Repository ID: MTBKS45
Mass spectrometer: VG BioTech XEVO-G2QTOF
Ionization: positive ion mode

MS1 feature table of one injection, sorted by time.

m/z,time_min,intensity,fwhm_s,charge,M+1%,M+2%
612.180,12.41,3.3e2,1,-,-,-
234.017,12.42,4.0e2,1,-,-,-
391.280,12.42,3.1e2,2,-,-,-
103.956,12.42,2.9e2,0,-,-,-
136.022,12.43,3.0e2,1,-,-,-
122.925,12.44,3.3e2,2,-,-,-
233.078,12.44,4.7e2,6,-,-,-
591.389,12.44,2.9e2,2,-,-,-
229.142,12.44,6.3e2,5,-,-,-
289.142,12.44,4.6e2,1,-,-,-
245.119,12.44,6.0e2,1,-,-,-
102.131,12.44,2.7e2,1,-,-,-
271.977,12.45,2.8e2,1,-,-,-
215.128,12.45,5.3e2,1,-,-,-
170.094,12.45,3.2e2,1,-,-,-
187.127,12.45,3.0e2,1,-,-,-
182.189,12.45,4.7e2,2,-,-,-
233.083,12.45,4.1e2,1,-,-,-
196.063,12.45,3.5e2,1,-,-,-
130.160,12.45,3.2e2,2,-,-,-
422.307,12.46,2.8e2,3,-,-,-
359.239,12.46,3.2e2,1,-,-,-
104.107,12.46,5.2e2,2,-,-,-
232.016,12.46,3.1e2,1,-,-,-
196.066,12.46,3.3e2,0,-,-,-
171.151,12.46,5.2e2,1,-,-,-
234.017,12.46,4.4e2,1,-,-,-
139.914,12.46,3.6e2,1,-,-,-
327.194,12.47,3.5e2,1,-,-,-
429.242,12.47,5.8e2,2,-,-,-
173.081,12.47,2.9e2,1,-,-,-
289.143,12.48,4.5e2,1,-,-,-
112.087,12.48,4.2e2,3,-,-,-
249.208,12.48,4.2e2,4,-,-,-
158.097,12.48,3.4e2,2,-,-,-
338.346,12.48,3.3e2,1,-,-,-
368.303,12.48,4.1e2,1,-,-,-
289.139,12.49,3.8e2,1,-,-,-
189.050,12.49,2.7e2,1,-,-,-
217.106,12.49,4.5e2,4,-,-,-
